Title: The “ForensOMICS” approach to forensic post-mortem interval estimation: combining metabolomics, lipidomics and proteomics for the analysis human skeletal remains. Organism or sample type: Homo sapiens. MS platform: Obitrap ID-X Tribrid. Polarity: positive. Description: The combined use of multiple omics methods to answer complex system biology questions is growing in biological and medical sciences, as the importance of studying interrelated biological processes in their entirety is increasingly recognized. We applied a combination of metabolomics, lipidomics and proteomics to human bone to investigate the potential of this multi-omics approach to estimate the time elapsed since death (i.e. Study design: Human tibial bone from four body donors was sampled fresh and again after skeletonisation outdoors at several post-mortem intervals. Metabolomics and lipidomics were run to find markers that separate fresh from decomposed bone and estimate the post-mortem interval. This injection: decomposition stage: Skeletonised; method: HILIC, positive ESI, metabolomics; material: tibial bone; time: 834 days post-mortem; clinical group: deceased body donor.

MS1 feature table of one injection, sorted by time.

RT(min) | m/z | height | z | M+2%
6.56 | 907.5603 | 6.3e4 | 2 | -
6.56 | 684.7624 | 6.0e4 | - | -
6.56 | 669.7531 | 5.0e4 | - | -
6.57 | 709.4432 | 3.4e5 | - | -
6.57 | 564.3571 | 3.2e5 | - | -
6.57 | 611.0514 | 2.8e5 | - | -
6.57 | 581.7006 | 2.4e5 | 3 | -
6.57 | 665.9190 | 2.3e5 | - | -
6.57 | 552.6845 | 2.2e5 | - | -
6.57 | 643.9057 | 2.1e5 | - | -
6.57 | 173.4620 | 1.8e5 | - | -
6.57 | 820.0096 | 1.8e5 | - | -
6.57 | 621.8926 | 1.7e5 | - | -
6.57 | 626.0614 | 1.6e5 | - | -
6.57 | 131.1618 | 1.4e5 | - | -
6.57 | 640.4020 | 1.2e5 | - | -
6.57 | 622.1025 | 1.1e5 | - | -
6.57 | 776.4850 | 9.7e4 | - | -
6.57 | 843.5796 | 9.6e4 | - | -
6.57 | 655.0776 | 9.5e4 | 3 | -
6.57 | 820.5102 | 8.6e4 | - | -
6.57 | 514.3884 | 8.0e4 | - | -
6.57 | 641.0712 | 7.8e4 | - | -
6.57 | 784.4877 | 6.8e4 | - | -
6.57 | 597.3785 | 6.8e4 | - | -
6.57 | 553.3527 | 6.7e4 | - | -
6.57 | 651.1198 | 6.6e4 | - | -
6.57 | 258.1802 | 6.5e4 | - | -
6.57 | 464.6327 | 6.3e4 | - | -
6.57 | 147.0547 | 5.7e4 | - | -
6.57 | 401.7628 | 5.6e4 | - | -
6.57 | 713.0074 | 5.0e4 | - | -
6.57 | 125.1068 | 4.9e4 | - | -
6.58 | 215.1494 | 9.8e4 | - | -
6.58 | 611.7199 | 9.7e4 | - | -
6.58 | 309.2268 | 6.9e4 | - | -
6.58 | 568.0284 | 6.1e4 | - | -
6.58 | 165.1016 | 5.5e4 | - | -
6.61 | 156.0762 | 2.9e5 | - | -
6.61 | 144.9816 | 2.8e5 | - | -
6.61 | 118.0858 | 2.3e5 | - | -
6.61 | 386.2028 | 1.5e5 | - | -
6.61 | 310.2407 | 1.2e5 | - | -
6.61 | 341.1812 | 9.8e4 | - | -
6.61 | 142.0969 | 9.3e4 | - | -
6.61 | 228.1698 | 9.0e4 | - | -
6.61 | 328.1964 | 8.5e4 | - | -
6.61 | 102.1273 | 7.8e4 | - | -
6.61 | 120.0803 | 7.0e4 | - | -
6.61 | 251.1844 | 5.8e4 | - | -
6.61 | 408.1847 | 5.8e4 | - | -
6.61 | 284.1777 | 5.4e4 | - | -
6.61 | 122.0320 | 5.1e4 | - | -
6.62 | 342.1763 | 1.2e5 | - | -
6.63 | 321.1910 | 5.9e4 | - | -
6.64 | 128.0814 | 2.1e5 | - | -
6.64 | 200.0740 | 5.7e4 | - | -
6.66 | 189.1227 | 1.4e5 | - | -
6.66 | 254.0529 | 1.2e5 | - | -
6.66 | 142.0494 | 9.4e4 | - | -
6.66 | 114.0545 | 8.2e4 | - | -
6.66 | 272.2071 | 5.8e4 | - | -
6.66 | 313.1132 | 4.9e4 | - | -
6.67 | 261.1549 | 3.0e5 | 1 | -
6.67 | 171.0758 | 1.6e5 | - | -
6.67 | 134.1170 | 1.5e5 | - | -
6.67 | 198.0867 | 1.5e5 | - | -
6.67 | 710.4464 | 8.9e4 | - | -
6.67 | 131.1174 | 7.5e4 | - | -
6.67 | 598.0838 | 6.2e4 | - | -
6.67 | 285.1548 | 5.9e4 | - | -
6.67 | 140.0814 | 4.9e4 | - | -
6.69 | 157.0966 | 2.5e5 | - | -
6.69 | 168.1125 | 1.2e5 | - | -
6.69 | 258.1551 | 8.6e4 | - | -
6.69 | 553.3532 | 5.2e4 | - | -
6.71 | 118.0969 | 1.4e5 | - | -
6.71 | 717.5202 | 4.9e4 | - | -
6.73 | 120.1014 | 3.6e5 | - | -
6.73 | 139.0973 | 3.2e5 | - | -
6.73 | 302.1813 | 1.1e5 | - | -
6.73 | 102.0909 | 8.5e4 | - | -
6.73 | 159.1486 | 8.2e4 | - | -
6.73 | 428.2130 | 7.9e4 | - | -
6.73 | 178.1220 | 5.9e4 | - | -
6.73 | 509.3274 | 5.1e4 | - | -
6.73 | 511.2496 | 4.8e4 | - | -
6.73 | 173.4593 | 1.4e5 | - | -
6.73 | 245.1599 | 9.8e4 | - | -
6.76 | 144.1014 | 2.9e5 | - | -
6.76 | 398.2027 | 1.4e5 | - | -
6.76 | 551.2706 | 6.8e4 | - | -
6.76 | 420.1849 | 6.4e4 | - | -
6.76 | 179.1172 | 5.6e4 | - | -
6.76 | 443.2599 | 5.5e4 | - | -
6.76 | 519.0408 | 5.0e4 | - | -
6.77 | 496.8139 | 1.2e5 | - | -
6.77 | 571.2468 | 1.0e5 | - | -
6.77 | 467.8015 | 7.6e4 | - | -
6.77 | 655.7470 | 6.0e4 | - | -
6.77 | 328.2652 | 5.0e4 | - | -
6.78 | 451.8136 | 5.2e4 | - | -
6.78 | 734.3099 | 5.1e4 | - | -
6.79 | 828.5140 | 5.4e4 | - | -
6.80 | 469.7990 | 2.0e5 | - | -
6.80 | 410.7872 | 1.8e5 | - | -
6.80 | 863.5335 | 1.3e5 | - | -
6.80 | 201.1591 | 1.1e5 | - | -
6.80 | 740.4616 | 1.0e5 | - | -
6.80 | 412.7825 | 8.7e4 | - | -
6.80 | 454.7863 | 8.4e4 | - | -
6.80 | 616.9573 | 8.3e4 | - | -
6.80 | 428.7975 | 7.6e4 | - | -
6.80 | 622.4393 | 7.2e4 | - | -
6.80 | 865.5935 | 6.5e4 | - | -
6.80 | 629.4685 | 6.3e4 | - | -
6.80 | 924.1382 | 6.1e4 | - | -
6.80 | 493.8171 | 6.0e4 | - | -
6.80 | 687.6382 | 5.7e4 | - | -
6.80 | 519.7755 | 5.2e4 | - | -
6.80 | 474.2899 | 5.0e4 | - | -
6.80 | 301.8875 | 4.9e4 | - | -
6.81 | 712.0046 | 3.3e5 | - | -
6.81 | 775.4820 | 3.1e5 | - | -
6.81 | 608.3835 | 2.8e5 | 1 | -
6.81 | 652.4094 | 2.0e5 | 1 | -
6.81 | 328.2320 | 1.8e5 | - | -
6.81 | 173.4629 | 1.7e5 | - | -
6.81 | 696.4354 | 1.4e5 | - | -
6.81 | 416.2846 | 1.2e5 | - | -
6.81 | 284.2058 | 1.1e5 | - | -
6.81 | 460.3108 | 9.0e4 | - | -
6.81 | 798.4981 | 8.9e4 | - | -
6.81 | 284.1705 | 8.2e4 | - | -
6.81 | 437.2348 | 6.8e4 | - | -
6.81 | 946.1506 | 6.1e4 | - | -
6.81 | 651.4825 | 6.1e4 | 2 | -
6.81 | 524.4505 | 5.9e4 | - | -
6.81 | 732.9614 | 5.7e4 | - | -
6.81 | 445.7892 | 5.5e4 | - | -
6.81 | 342.2115 | 5.1e4 | - | -
6.81 | 548.3628 | 5.0e4 | - | -
6.81 | 718.0231 | 4.9e4 | - | -
6.84 | 275.1593 | 1.0e5 | - | -
6.84 | 126.0909 | 9.7e4 | - | -
6.84 | 168.1126 | 9.0e4 | - | -
6.85 | 143.1174 | 8.7e4 | - | -
6.87 | 214.1543 | 3.3e5 | 1 | -
6.87 | 313.1496 | 8.6e4 | - | -
6.87 | 412.2184 | 8.1e4 | - | -
6.87 | 258.1916 | 5.3e4 | - | -
6.87 | 197.1278 | 5.2e4 | - | -
6.89 | 127.0722 | 8.5e4 | - | -
6.92 | 173.4604 | 2.5e5 | - | -
6.92 | 521.7709 | 2.4e5 | - | -
6.92 | 451.7886 | 1.1e5 | - | -
6.92 | 472.7964 | 1.1e5 | - | -
6.92 | 200.1023 | 7.0e4 | - | -
6.92 | 473.7976 | 5.9e4 | - | -
6.92 | 490.8184 | 5.1e4 | - | -
6.93 | 495.8126 | 3.0e5 | - | -
6.93 | 563.4013 | 1.4e5 | - | -
6.93 | 132.1013 | 1.1e5 | - | -
6.93 | 224.1385 | 9.7e4 | - | -
6.93 | 513.8212 | 6.6e4 | - | -
6.93 | 345.2303 | 6.6e4 | - | -
6.93 | 636.4440 | 5.5e4 | - | -
6.93 | 380.1922 | 5.4e4 | - | -
6.93 | 740.0353 | 5.2e4 | - | -
6.93 | 379.2483 | 5.2e4 | - | -
6.93 | 226.1177 | 5.1e4 | - | -
6.95 | 286.1751 | 5.7e4 | - | -
6.95 | 470.2960 | 5.4e4 | - | -
6.95 | 491.2233 | 5.2e4 | - | -
6.95 | 358.2071 | 5.1e4 | - | -
6.96 | 288.1655 | 3.2e5 | 1 | -
6.96 | 399.1978 | 1.1e5 | - | -
6.96 | 257.1234 | 9.5e4 | - | -
6.96 | 327.1651 | 7.3e4 | - | -
6.96 | 382.1717 | 7.2e4 | - | -
6.97 | 203.1018 | 2.2e5 | - | -
6.97 | 622.8931 | 5.2e4 | - | -
6.97 | 651.1190 | 5.1e4 | - | -
7.00 | 373.2188 | 5.5e4 | - | -
7.01 | 139.0972 | 1.5e5 | - | -
7.01 | 483.2549 | 1.2e5 | - | -
7.01 | 408.7873 | 1.0e5 | - | -
7.01 | 666.4202 | 8.0e4 | - | -
7.01 | 708.5093 | 6.4e4 | - | -
7.01 | 525.2650 | 6.2e4 | - | -
7.01 | 929.5727 | 5.3e4 | - | -
7.01 | 844.5834 | 5.0e4 | - | -
7.01 | 146.1170 | 2.6e5 | - | -
7.01 | 214.1291 | 1.3e5 | - | -
7.01 | 176.1275 | 1.2e5 | - | -
7.01 | 197.1390 | 9.1e4 | - | -
7.01 | 880.6125 | 7.4e4 | - | -
7.01 | 311.1703 | 6.8e4 | - | -
7.01 | 147.1122 | 6.6e4 | - | -
7.01 | 524.7069 | 6.1e4 | - | -
